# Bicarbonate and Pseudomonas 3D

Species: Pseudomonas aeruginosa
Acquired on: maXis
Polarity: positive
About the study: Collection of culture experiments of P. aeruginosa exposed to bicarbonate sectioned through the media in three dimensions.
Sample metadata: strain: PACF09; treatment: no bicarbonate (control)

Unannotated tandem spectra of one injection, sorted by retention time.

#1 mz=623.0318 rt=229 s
| m/z | rel. int. |
|---|---|
| 623.0350 | 100 |
| 540.0081 | 82 |
| 373.0681 | 49 |
| 55.8992 | 47 |
| 475.9949 | 45 |
| 120.0792 | 44 |
| 525.6748 | 42 |
| 248.9852 | 42 |
| 355.2152 | 41 |
| 521.7173 | 41 |
| 291.0256 | 40 |
| 295.1705 | 40 |
| 478.9848 | 40 |
| 302.1507 | 39 |
| 323.2196 | 38 |
| 135.0081 | 36 |
| 331.1330 | 36 |
| 472.1619 | 36 |

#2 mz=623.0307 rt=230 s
| m/z | rel. int. |
|---|---|
| 623.0278 | 100 |
| 541.0038 | 61 |
| 331.9585 | 42 |
| 442.1440 | 42 |
| 259.0881 | 41 |
| 125.9967 | 39 |
| 394.9612 | 38 |
| 478.3328 | 38 |
| 540.0109 | 37 |
| 329.9312 | 35 |
| 438.9857 | 34 |
| 457.9865 | 34 |
| 129.1036 | 33 |
| 328.1883 | 33 |
| 354.0086 | 33 |
| 191.9562 | 33 |
| 291.0699 | 33 |
| 523.9629 | 33 |

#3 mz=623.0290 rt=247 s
| m/z | rel. int. |
|---|---|
| 623.0358 | 100 |
| 540.0059 | 93 |
| 558.0092 | 68 |
| 369.2080 | 64 |
| 159.8376 | 51 |
| 413.9764 | 47 |
| 475.9964 | 47 |
| 598.3427 | 46 |
| 202.0776 | 43 |
| 152.0562 | 41 |
| 185.9478 | 41 |
| 443.2185 | 41 |
| 540.1749 | 41 |
| 430.6789 | 40 |
| 224.1173 | 39 |
| 425.1772 | 39 |
| 474.0945 | 39 |
| 479.0036 | 39 |

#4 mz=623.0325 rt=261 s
| m/z | rel. int. |
|---|---|
| 623.0266 | 100 |
| 540.0038 | 57 |
| 455.9888 | 35 |
| 541.0047 | 33 |
| 369.9764 | 32 |
| 344.2866 | 31 |
| 185.0897 | 30 |
| 393.9664 | 29 |
| 111.0946 | 29 |
| 274.7723 | 29 |
| 418.9906 | 28 |
| 427.8993 | 28 |
| 467.0019 | 28 |
| 479.9862 | 28 |
| 125.9922 | 26 |
| 303.2091 | 26 |
| 214.1082 | 26 |
| 321.7776 | 25 |

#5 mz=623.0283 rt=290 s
| m/z | rel. int. |
|---|---|
| 539.9963 | 100 |
| 623.0195 | 94 |
| 558.0110 | 43 |
| 123.9988 | 40 |
| 354.9119 | 32 |
| 326.0849 | 31 |
| 352.0269 | 29 |
| 374.8517 | 29 |
| 462.9812 | 29 |
| 329.1647 | 29 |
| 354.8258 | 29 |
| 361.0874 | 29 |
| 380.7786 | 29 |
| 382.2151 | 29 |
| 517.9649 | 28 |
| 305.0879 | 28 |
| 347.1619 | 28 |
| 535.0270 | 28 |

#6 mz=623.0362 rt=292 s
| m/z | rel. int. |
|---|---|
| 623.0280 | 100 |
| 393.9695 | 94 |
| 540.0084 | 72 |
| 558.0170 | 70 |
| 413.9714 | 60 |
| 399.2351 | 57 |
| 455.9818 | 56 |
| 224.9931 | 53 |
| 380.9143 | 53 |
| 340.4063 | 52 |
| 475.9982 | 52 |
| 358.2074 | 49 |
| 541.0023 | 48 |
| 253.1047 | 48 |
| 496.2741 | 48 |
| 592.5079 | 48 |
| 389.9169 | 45 |
| 578.9229 | 45 |

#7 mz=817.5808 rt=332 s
| m/z | rel. int. |
|---|---|
| 355.2633 | 100 |
| 373.2734 | 92 |
| 184.0700 | 35 |
| 356.2646 | 35 |
| 374.2747 | 19 |
| 275.2038 | 15 |
| 264.2680 | 15 |
| 163.1111 | 15 |
| 355.3125 | 14 |
| 630.0849 | 14 |
| 345.0206 | 14 |
| 202.1623 | 13 |
| 665.1419 | 13 |
| 337.2482 | 13 |
| 359.0994 | 13 |
| 555.0032 | 13 |
| 131.1078 | 12 |
| 431.1327 | 12 |

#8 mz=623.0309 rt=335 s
| m/z | rel. int. |
|---|---|
| 540.0062 | 100 |
| 623.0296 | 62 |
| 422.8198 | 32 |
| 302.1612 | 30 |
| 191.9507 | 29 |
| 600.0167 | 28 |
| 294.1061 | 27 |
| 395.9612 | 27 |
| 558.0074 | 27 |
| 288.8832 | 27 |
| 336.0853 | 26 |
| 253.1142 | 26 |
| 425.3209 | 25 |
| 188.0055 | 25 |
| 295.1876 | 25 |
| 310.2025 | 24 |
| 364.1421 | 24 |
| 526.2448 | 24 |

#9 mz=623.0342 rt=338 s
| m/z | rel. int. |
|---|---|
| 623.0322 | 100 |
| 539.9981 | 76 |
| 367.0000 | 48 |
| 621.4100 | 46 |
| 371.9748 | 41 |
| 289.1434 | 37 |
| 260.0584 | 35 |
| 477.9953 | 35 |
| 243.1359 | 35 |
| 381.8149 | 35 |
| 558.0202 | 35 |
| 456.9957 | 34 |
| 506.9944 | 34 |
| 353.9502 | 33 |
| 306.2069 | 33 |
| 415.9799 | 33 |
| 246.0737 | 32 |
| 505.2772 | 32 |

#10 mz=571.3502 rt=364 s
| m/z | rel. int. |
|---|---|
| 286.1781 | 100 |
| 287.1841 | 26 |
| 125.0057 | 19 |
| 212.0306 | 16 |
| 434.9135 | 15 |
| 352.1909 | 15 |
| 318.8532 | 15 |
| 323.0767 | 15 |
| 383.2144 | 15 |
| 364.2330 | 14 |
| 142.9521 | 14 |
| 284.1357 | 14 |
| 117.9584 | 14 |
| 268.0102 | 13 |
| 259.0976 | 13 |
| 304.2448 | 13 |
| 397.8699 | 13 |
| 439.5062 | 13 |

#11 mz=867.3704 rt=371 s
| m/z | rel. int. |
|---|---|
| 453.1674 | 100 |
| 454.1704 | 27 |
| 455.1683 | 12 |
| 453.2256 | 4 |
| 456.1691 | 4 |
| 437.1959 | 4 |
| 603.8110 | 3 |
| 405.0550 | 3 |
| 537.4714 | 3 |
| 337.1320 | 3 |
| 385.0847 | 3 |
| 508.9075 | 3 |

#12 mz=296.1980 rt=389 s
| m/z | rel. int. |
|---|---|
| 184.0751 | 100 |
| 185.0810 | 54 |
| 168.0805 | 23 |
| 159.0688 | 22 |
| 185.1302 | 13 |
| 186.0905 | 11 |
| 181.1945 | 11 |
| 143.0867 | 10 |
| 187.1044 | 10 |
| 296.2007 | 10 |
| 138.0880 | 10 |
| 119.0446 | 10 |
| 168.1069 | 9 |
| 234.0480 | 9 |
| 196.8980 | 9 |
| 93.0710 | 9 |
| 117.9605 | 9 |
| 165.0412 | 9 |
